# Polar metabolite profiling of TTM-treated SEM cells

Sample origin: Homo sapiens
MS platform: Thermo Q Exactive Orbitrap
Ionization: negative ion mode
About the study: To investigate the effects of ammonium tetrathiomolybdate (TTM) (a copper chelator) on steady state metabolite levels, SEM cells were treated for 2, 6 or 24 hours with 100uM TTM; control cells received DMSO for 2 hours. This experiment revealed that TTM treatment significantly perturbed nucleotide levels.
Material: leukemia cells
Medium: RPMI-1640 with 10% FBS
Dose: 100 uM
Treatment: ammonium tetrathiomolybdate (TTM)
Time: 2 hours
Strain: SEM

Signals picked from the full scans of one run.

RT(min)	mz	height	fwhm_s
17.96	314.885	2.6e5	108
18.02	259.984	1.4e6	4
18.02	426.936	1.3e6	5
18.02	138.019	1.2e6	20
18.02	152.988	7.6e5	5
18.02	138.986	6.6e5	5
18.02	276.987	6.4e5	5
18.02	217.035	6.3e5	4
18.02	416.946	5.7e5	7
18.02	293.051	5.3e5	4
18.02	155.000	4.9e5	6
18.02	210.972	3.6e5	5
18.02	260.992	3.6e5	5
18.02	365.975	3.3e5	5
18.02	110.991	2.1e5	5
18.04	105.019	2.6e6	24
18.04	88.988	2.0e6	5
18.04	128.035	9.5e5	20
18.04	335.016	6.4e5	4
18.08	127.999	4.6e5	64
18.12	162.960	2.1e6	7
18.14	146.966	3.5e5	11
18.16	350.870	2.4e5	12
18.18	416.841	2.4e5	12
18.22	80.965	6.8e5	12
18.22	259.984	2.1e5	5
18.24	166.957	2.5e6	5
18.24	106.041	5.2e5	6
18.24	109.040	3.8e5	12
18.28	121.029	8.7e5	37
18.29	123.902	3.0e5	42
18.35	873.381	3.3e5	22
18.37	144.975	3.7e6	9
18.37	96.988	2.4e6	7
18.39	286.925	4.0e5	24
18.39	219.968	2.3e5	6
18.41	180.926	2.9e5	26
18.41	99.009	2.9e5	88
18.43	162.966	8.8e5	22
18.43	232.924	8.4e5	11
18.43	246.897	2.1e5	25
18.45	84.991	7.5e5	25
18.45	294.920	4.0e5	9
18.47	135.030	2.9e6	10
18.47	336.900	1.8e6	23
18.47	399.883	8.8e5	22
18.47	719.264	6.2e5	16
18.47	82.975	5.0e5	17
18.47	826.732	4.5e5	16
18.47	168.961	4.1e5	28
18.47	244.963	4.0e5	22
18.47	81.046	2.7e5	22
18.47	270.961	2.6e5	18
18.47	225.968	2.2e5	25
18.47	105.936	2.1e5	22
18.49	295.906	2.3e6	23
18.49	348.387	1.8e6	20
18.49	124.001	1.5e6	16
18.49	402.883	1.5e6	18
18.49	526.827	8.1e5	20
18.49	802.742	6.4e5	23
18.49	555.825	6.3e5	22
18.49	185.976	4.9e5	22
18.49	654.789	4.5e5	21
18.49	895.370	4.1e5	28
18.49	860.048	4.0e5	21
18.49	595.817	3.6e5	20
18.49	683.441	3.5e5	17
18.49	100.001	3.4e5	25
18.49	91.639	2.6e5	21
18.51	559.814	3.2e6	20
18.51	685.777	2.1e6	21
18.51	314.899	1.9e6	20
18.51	738.758	1.8e6	22
18.51	164.964	1.6e6	25
18.51	791.742	1.3e6	22
18.51	416.899	1.3e6	22
18.51	296.907	1.2e6	23
18.51	908.709	1.2e6	18
18.51	877.710	1.1e6	14
18.51	383.888	9.9e5	20
18.51	897.706	7.0e5	23
18.51	633.295	5.4e5	11
18.51	400.895	5.1e5	13
18.51	334.917	5.1e5	21
18.51	666.280	4.2e5	18
18.51	739.259	3.8e5	13
18.51	686.279	3.7e5	17
18.51	772.247	3.6e5	18
18.51	165.973	3.0e5	14
18.51	99.043	2.2e5	20
18.51	279.928	2.0e5	11
18.51	213.970	2.0e5	24
18.53	272.921	3.4e6	25
18.53	309.950	2.4e6	23
18.53	296.919	2.2e6	23
18.53	489.852	1.1e6	21
18.53	482.870	8.1e5	17
18.53	295.405	4.9e5	20
18.53	147.963	3.9e5	26
18.53	122.972	3.7e5	23
18.53	767.416	3.2e5	31
18.53	878.211	2.8e5	22
18.53	692.783	2.8e5	13
18.53	580.312	2.7e5	15
18.53	200.957	2.3e5	44
18.53	138.015	2.2e5	20
18.53	163.015	2.0e5	17
18.54	190.955	3.4e6	25
18.54	632.793	2.6e6	21
18.54	652.789	2.5e6	21
18.54	189.942	1.2e6	26
18.54	134.973	9.0e5	28
18.54	246.942	8.4e5	25
18.54	156.955	5.0e5	18
18.54	950.688	4.8e5	22
18.54	465.855	4.2e5	22
18.54	845.225	3.1e5	22
18.54	408.883	2.6e5	20
18.54	646.788	2.5e5	21
18.54	898.206	2.4e5	9
18.54	335.397	2.3e5	9
18.54	222.926	2.2e5	23
18.56	165.040	3.4e6	5
18.56	256.926	3.4e6	23
18.56	270.942	2.4e6	25
18.56	362.891	2.4e6	21
18.56	310.934	2.1e6	23
18.56	106.996	1.8e6	5
18.56	579.810	1.6e6	21
18.56	293.919	1.4e6	22
18.56	468.855	1.3e6	17
18.56	844.725	1.2e6	17
18.56	416.946	1.0e6	8
18.56	864.721	6.4e5	20
18.56	219.968	6.1e5	5
18.56	321.001	5.6e5	8
18.56	375.922	5.1e5	23
18.56	226.017	4.4e5	20
18.56	574.819	4.2e5	21
18.56	155.992	4.2e5	5
18.56	754.085	4.1e5	10
18.56	352.862	3.2e5	16
18.56	508.848	3.1e5	20
18.56	590.814	2.8e5	20
18.56	297.914	2.4e5	16
18.56	392.855	2.2e5	13
18.58	203.986	2.6e6	25
18.58	484.849	1.6e6	21
18.58	401.369	1.6e6	18
18.58	187.955	1.5e6	24
18.58	211.952	1.4e6	25
18.58	449.860	1.3e6	24
18.58	359.891	1.2e6	22
18.58	253.926	1.1e6	24
18.58	227.947	9.3e5	25
18.58	825.730	7.8e5	20
18.58	163.994	7.7e5	21
18.58	613.299	6.5e5	10
18.58	168.973	4.9e5	23
18.58	199.955	4.4e5	24
18.58	378.886	3.7e5	20
18.58	792.242	3.1e5	20
18.58	588.835	2.9e5	16
18.58	305.919	2.9e5	24
18.58	286.890	2.7e5	21
18.58	131.968	2.7e5	31
18.58	91.637	2.2e5	22
18.58	146.987	2.1e5	13
18.60	204.970	3.1e6	25
18.60	237.932	2.7e6	25
18.60	163.963	1.8e6	28
18.60	771.746	1.6e6	22
18.60	376.906	1.6e6	23
18.60	453.849	1.5e6	20
18.60	758.756	1.4e6	18
18.60	442.864	9.4e5	22
18.60	480.852	8.4e5	21
18.60	164.978	8.2e5	24
18.60	182.988	5.8e5	29
18.60	190.943	5.6e5	28
18.60	243.978	5.3e5	23
18.60	182.004	5.3e5	23
18.60	162.969	4.6e5	17
18.60	970.684	4.2e5	15
18.60	522.862	3.7e5	20
18.60	268.909	3.4e5	24
18.60	481.886	3.3e5	18
18.60	389.876	2.8e5	18
18.60	825.228	2.5e5	24
18.60	145.979	2.2e5	18
18.60	505.847	2.1e5	20
18.60	707.771	2.0e5	8
18.62	665.779	2.4e6	21
18.62	368.383	1.4e6	21
18.62	162.954	1.1e6	20
18.62	560.316	5.9e5	16
18.62	180.960	4.5e5	28
18.62	686.779	2.8e5	23
18.62	268.912	2.4e5	15
18.62	388.887	2.2e5	7
18.64	230.947	6.1e5	26
18.64	789.405	4.2e5	29
18.64	983.673	4.0e5	24
18.64	356.903	3.8e5	16
18.64	633.796	2.9e5	18
18.64	739.760	2.8e5	16
18.64	138.999	2.6e5	25
18.64	98.025	2.4e5	24
18.64	710.273	2.0e5	9
18.66	167.960	6.8e5	28
18.66	306.921	2.8e5	30
18.66	384.875	2.4e5	20
18.68	228.927	1.7e6	15
18.68	162.953	1.1e6	22
18.68	82.975	3.9e5	10
18.68	188.930	3.5e5	24
18.68	372.893	2.3e5	31
18.70	364.990	2.2e6	6
18.70	150.962	1.2e6	29
18.70	99.006	3.7e5	28
18.72	106.041	1.6e6	9
18.72	165.040	1.5e6	6
18.72	106.996	9.4e5	7
18.72	109.040	7.8e5	5
18.72	155.000	6.4e5	5
18.72	838.060	4.7e5	6
18.72	754.085	3.0e5	9
18.72	122.972	2.9e5	6
18.72	229.976	2.7e5	5
18.72	157.012	2.6e5	7
18.72	873.379	2.5e5	5
18.72	118.041	2.4e5	8
18.74	266.928	2.5e5	38
18.76	188.935	3.3e5	13
18.81	83.025	5.8e5	8
18.81	136.051	2.7e5	8
18.81	122.035	2.3e5	8
18.85	138.941	1.3e6	6
18.85	726.749	2.8e5	8
18.87	355.872	8.1e5	13
18.87	408.854	7.6e5	13
18.87	375.869	6.2e5	13
18.87	620.784	4.8e5	8
18.87	946.667	3.8e5	7
18.87	673.768	3.7e5	8
18.87	693.764	3.1e5	8
18.87	640.780	3.0e5	10
18.87	746.745	2.8e5	9
18.87	779.732	2.6e5	12
18.87	567.801	2.4e5	10
18.87	832.713	2.1e5	9
18.89	144.975	3.4e6	8
18.89	628.771	6.5e5	12
18.89	840.703	5.4e5	9
18.89	734.736	4.8e5	8
18.91	456.834	1.7e6	15
18.91	522.805	1.0e6	13
18.91	562.799	5.5e5	13
18.91	359.870	2.5e5	19
18.91	681.754	2.5e5	7
18.93	962.640	2.2e5	8
18.93	636.758	2.2e5	7
18.95	284.898	6.2e5	21
18.95	856.677	3.3e5	9
18.95	363.859	2.9e5	14
18.97	106.041	4.9e5	9
18.97	335.016	4.6e5	6
18.97	644.745	4.5e5	12
18.97	424.828	3.3e5	19
18.97	750.712	3.3e5	9
18.97	253.905	2.9e5	25
18.97	383.855	2.6e5	10
18.97	603.771	2.1e5	8
18.99	95.985	2.5e6	7
18.99	538.779	6.4e5	23
18.99	293.898	4.0e5	17
18.99	766.685	2.3e5	25
18.99	220.944	2.2e5	25
18.99	872.650	2.1e5	11
19.01	206.911	1.0e6	22
19.01	472.808	9.8e5	25
19.01	578.772	3.7e5	16
19.01	285.932	2.4e5	22
19.03	72.970	1.4e6	8
19.03	187.934	3.6e5	25
19.03	594.746	2.6e5	28
19.03	222.923	2.2e5	19
19.05	366.844	2.7e6	22
19.05	432.815	2.0e6	26
19.05	288.895	4.4e5	21
19.05	206.928	2.8e5	19
19.07	342.825	1.7e6	19
19.07	448.789	1.2e6	24
19.07	200.941	1.2e6	22
19.07	194.908	9.9e5	18
19.07	262.877	9.2e5	16
19.07	154.915	6.1e5	19
19.07	554.754	5.9e5	25
19.07	161.957	5.1e5	21
19.07	162.947	3.8e5	22
19.07	368.841	3.5e5	20
19.07	660.719	3.2e5	31
19.07	384.815	2.9e5	19
19.07	272.900	2.4e5	21
19.07	309.872	2.0e5	21
19.08	95.986	3.7e6	19
19.08	198.905	1.2e6	18
19.08	156.952	7.0e5	22
19.08	488.782	5.9e5	31
19.08	140.939	4.2e5	21
19.08	570.728	4.0e5	24
19.08	141.973	3.7e5	25
19.08	119.001	3.1e5	21
19.08	676.695	2.4e5	28
19.08	97.984	2.4e5	26
19.12	286.917	3.4e5	16
19.12	504.755	3.0e5	22
19.14	165.040	2.6e6	6
19.14	335.016	1.9e6	4
19.14	276.853	1.6e6	18
19.14	236.861	1.3e6	16
19.14	382.818	1.3e6	22
19.14	106.996	1.2e6	5
19.14	222.885	1.1e6	19
19.14	364.991	8.6e5	5
19.14	118.957	8.0e5	25
19.14	123.999	7.5e5	5
19.14	398.792	4.2e5	19
19.14	304.869	3.5e5	18
19.14	278.851	3.4e5	16
19.14	205.916	3.0e5	25
19.14	238.859	2.7e5	16
19.14	450.787	2.7e5	24
19.14	320.843	2.3e5	16
19.16	464.763	4.9e5	21
19.16	358.799	3.7e5	18
19.22	106.041	8.0e5	6
19.22	83.025	3.9e5	5
19.22	148.051	2.1e5	12
19.28	335.016	5.8e5	8
19.42	335.016	4.3e5	5
19.58	335.016	4.9e5	11
19.82	172.958	1.9e6	24
